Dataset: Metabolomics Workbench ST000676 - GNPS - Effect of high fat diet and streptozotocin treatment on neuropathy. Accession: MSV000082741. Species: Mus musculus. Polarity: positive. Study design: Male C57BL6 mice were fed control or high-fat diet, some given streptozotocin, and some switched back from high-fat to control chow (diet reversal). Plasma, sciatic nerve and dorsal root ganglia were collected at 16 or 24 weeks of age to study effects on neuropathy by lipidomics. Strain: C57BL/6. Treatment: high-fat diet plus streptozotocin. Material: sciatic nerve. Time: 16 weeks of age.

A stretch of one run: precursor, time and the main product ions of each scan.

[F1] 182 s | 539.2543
104.1075 3%, 107.0504 2%, 131.0835 2%, 159.0794 17%, 175.0147 4%, 184.0737 11%, 185.0775 3%, 231.0786 5%, 253.1201 2%, 261.1101 8%, 371.0949 1%, 373.0960 2%, 387.2315 1%, 405.2314 2%, 479.2722 3%, 479.3015 2%, 481.2445 1%, 481.2746 3%, 483.1964 12%, 521.3804 7%, 522.1257 2%, 539.2587 100%

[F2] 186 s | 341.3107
59.0628 66%, 85.0660 8%, 85.1005 3%, 152.0666 4%, 153.0718 5%, 165.0708 10%, 165.1634 3%, 167.0878 5%, 174.9740 3%, 212.9350 6%, 229.0372 12%, 239.1433 3%, 247.0499 3%, 265.0601 8%, 281.1416 3%, 291.1980 3%, 296.2963 10%, 301.1439 20%, 323.1927 5%, 323.2164 14%, 323.2311 17%, 341.3109 100%

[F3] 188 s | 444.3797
59.0619 18%, 171.1118 2%, 185.1220 3%, 297.2351 4%, 309.2056 13%, 309.2370 4%, 310.2158 39%, 323.2222 16%, 324.2287 52%, 342.2572 2%, 375.3585 1%, 377.3203 2%, 383.2531 2%, 384.2532 18%, 384.2773 4%, 395.3059 2%, 399.2350 2%, 399.2632 2%, 402.2738 3%, 409.3691 3%, 427.3733 11%, 444.3804 100%

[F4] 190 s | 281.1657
121.0247 3%, 122.0313 2%, 123.0310 3%, 149.0221 52%, 150.0257 74%, 151.0271 100%, 205.0832 5%, 206.0900 8%, 207.0913 17%, 281.1665 24%

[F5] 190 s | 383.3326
301.1396 28%, 309.2116 4%, 323.2249 100%, 324.2294 5%, 341.2353 5%, 365.3390 2%, 383.3280 57%

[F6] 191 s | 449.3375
59.0626 25%, 104.9922 7%, 307.2558 3%, 315.2103 2%, 315.2332 5%, 366.1362 2%, 367.2826 100%, 389.2641 30%, 389.2979 4%, 414.3273 2%, 449.3364 75%

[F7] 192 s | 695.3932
59.0619 3%, 350.3102 4%, 351.3078 100%, 580.5436 7%, 635.4937 2%

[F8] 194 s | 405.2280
59.0626 4%, 323.2252 100%, 327.2863 3%, 328.2808 4%, 345.2122 12%, 345.3002 3%, 347.2064 3%, 364.2423 7%, 364.2581 5%, 364.2671 2%, 388.3114 2%, 405.2285 80%

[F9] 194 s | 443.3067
309.2106 50%, 323.2264 100%, 341.2409 4%, 383.2478 32%

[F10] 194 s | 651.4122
59.0637 4%, 184.0711 1%, 293.2303 2%, 293.2375 1%, 307.2464 2%, 327.2842 2%, 345.2151 3%, 367.2847 13%, 399.2860 4%, 399.3016 7%, 591.4392 2%, 591.4958 2%, 593.3682 2%, 615.5005 1%, 633.5327 2%, 651.4207 100%

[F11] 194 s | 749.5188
213.0079 2%, 367.2821 6%, 367.3079 2%, 391.2112 4%, 405.2300 4%, 465.2471 22%, 615.4698 9%, 629.4811 26%, 637.5529 1%, 689.4991 69%, 707.5132 4%, 749.5216 100%

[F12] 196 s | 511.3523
59.0630 11%, 104.1073 1%, 184.0691 3%, 293.2037 3%, 311.1830 2%, 325.2108 1%, 331.2137 1%, 369.3390 2%, 370.3387 14%, 409.2599 1%, 415.2575 1%, 429.2345 1%, 451.3108 2%, 493.3436 1%, 493.3647 2%, 494.2390 1%, 494.2611 1%, 511.3560 100%

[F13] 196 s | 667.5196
309.2085 16%, 323.2260 10%, 327.2184 1%, 341.2379 1%, 383.2482 3%, 607.3804 1%, 607.4991 11%, 649.4930 1%, 665.3840 1%, 667.5219 100%

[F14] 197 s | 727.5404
309.2100 10%, 323.2275 5%, 383.2494 5%, 443.2668 16%, 607.5003 8%, 667.5218 100%, 727.5422 13%

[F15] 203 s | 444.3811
59.0628 23%, 88.1131 2%, 191.1776 1%, 297.2267 2%, 310.2105 1%, 310.2258 2%, 315.2552 2%, 323.2328 6%, 324.2297 12%, 360.9480 1%, 363.2899 5%, 377.3299 2%, 382.9478 1%, 383.2475 2%, 384.2509 6%, 391.3512 1%, 395.3334 5%, 399.2463 4%, 426.3703 2%, 426.3977 2%, 427.3792 9%, 444.3781 100%

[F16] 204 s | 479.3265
59.0626 12%, 88.1122 100%, 89.1156 23%, 479.3278 51%

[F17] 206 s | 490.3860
83.0842 2%, 88.1095 2%, 100.1124 28%, 111.0437 4%, 204.9785 2%, 217.1084 1%, 313.2654 18%, 313.2800 5%, 391.2696 2%, 455.3077 1%, 455.3355 50%, 455.3679 4%, 490.3872 100%

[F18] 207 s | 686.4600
149.0236 23%, 167.0320 5%, 205.0867 8%, 279.1591 35%, 391.2847 100%, 408.3198 5%, 686.4681 21%

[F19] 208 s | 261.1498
59.0608 12%, 98.9762 100%, 99.9777 50%, 140.0028 44%, 141.0046 20%, 141.0364 12%, 158.9993 21%, 159.0340 13%, 159.9962 17%, 160.0348 32%, 200.0181 33%, 201.0255 10%, 201.0561 7%, 201.1035 19%

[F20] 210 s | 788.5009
59.0625 3%, 184.0699 5%, 184.0851 1%, 286.1661 1%, 397.2877 3%, 398.3035 2%, 603.5341 25%, 788.4955 100%

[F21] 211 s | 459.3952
59.0619 48%, 69.0491 5%, 88.1101 2%, 276.8943 5%, 301.1407 62%, 301.1686 2%, 398.8988 3%, 399.1737 4%, 399.2851 7%, 403.2136 2%, 424.3499 3%, 441.2118 3%, 441.3763 2%, 457.7829 3%, 459.3990 100%

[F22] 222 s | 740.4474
88.1121 12%, 339.2853 1%, 369.1766 1%, 382.3001 1%, 413.2723 4%, 414.2683 2%, 462.3089 1%, 557.4179 1%, 625.4915 1%, 625.5218 4%, 625.5527 1%, 653.3318 2%, 653.3528 2%, 680.2391 1%, 681.4342 3%, 696.2272 2%, 699.2284 1%, 722.3052 1%, 723.3896 3%, 723.5347 1%, 740.4388 100%

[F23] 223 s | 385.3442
59.0577 3%, 59.0644 8%, 88.0772 7%, 88.1140 69%, 109.1030 6%, 133.0631 5%, 145.0931 4%, 147.1122 3%, 161.1306 4%, 177.1305 6%, 197.0828 3%, 303.1383 2%, 303.1535 3%, 324.3313 8%, 324.9529 6%, 339.3103 2%, 341.1405 2%, 367.3339 48%, 368.3476 10%, 368.3654 6%, 368.4059 6%, 385.3397 100%

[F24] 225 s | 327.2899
59.0627 9%, 67.0565 4%, 77.0384 8%, 80.9753 6%, 98.9842 100%, 152.0592 17%, 152.0673 4%, 153.0658 9%, 168.0567 12%, 174.9931 71%, 215.0239 31%, 228.0882 6%, 228.1039 5%, 233.0348 19%, 239.2296 6%, 251.0031 65%, 251.0418 17%, 286.1674 15%, 309.0476 6%, 309.2808 47%, 310.3151 6%, 327.2866 72%

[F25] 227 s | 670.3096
409.0630 2%, 413.2691 2%, 541.1609 8%, 597.2154 10%, 652.3629 7%, 653.2839 100%, 653.3573 16%, 653.3909 3%, 670.3096 26%

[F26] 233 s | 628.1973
207.0298 5%, 223.0626 22%, 241.0722 3%, 266.9992 15%, 281.0520 15%, 297.0834 7%, 341.0183 16%, 355.0703 75%, 371.1010 100%, 389.1098 2%, 429.0901 14%, 445.1184 26%, 593.1592 8%, 611.1769 5%, 628.1956 85%

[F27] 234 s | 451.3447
59.0626 28%, 59.8933 1%, 60.0646 8%, 60.0838 2%, 60.0895 1%, 88.1099 1%, 88.1185 1%, 173.0795 3%, 301.1356 1%, 388.9543 1%, 390.9331 2%, 392.1089 1%, 419.3521 6%, 433.3593 2%, 433.4607 2%, 451.3466 100%

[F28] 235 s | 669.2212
59.0615 15%, 219.1773 5%, 279.0864 2%, 279.1053 2%, 528.8683 2%, 669.2202 100%

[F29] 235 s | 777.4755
163.1145 13%, 179.1108 8%, 217.1561 21%, 219.1742 68%, 260.1640 8%, 346.1685 7%, 468.2100 10%, 468.2238 6%, 524.2564 9%, 524.2750 30%, 636.5524 10%, 648.3279 100%, 648.3813 8%, 662.6120 23%, 686.3781 8%, 686.4003 8%, 704.3868 35%, 704.4177 10%, 717.3386 11%, 717.8661 8%, 742.4588 14%, 742.4808 16%

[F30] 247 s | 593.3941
59.0626 33%, 159.0887 63%, 161.0937 52%, 177.1122 13%, 203.0240 18%, 223.0507 38%, 279.1182 21%, 301.1551 22%, 310.3069 17%, 315.1290 17%, 323.1060 23%, 335.1725 50%, 413.2691 26%, 481.1556 100%, 533.2155 59%, 533.2443 22%, 533.3796 48%, 537.1943 57%, 537.2353 76%, 552.2756 23%, 575.4585 15%, 576.3801 54%
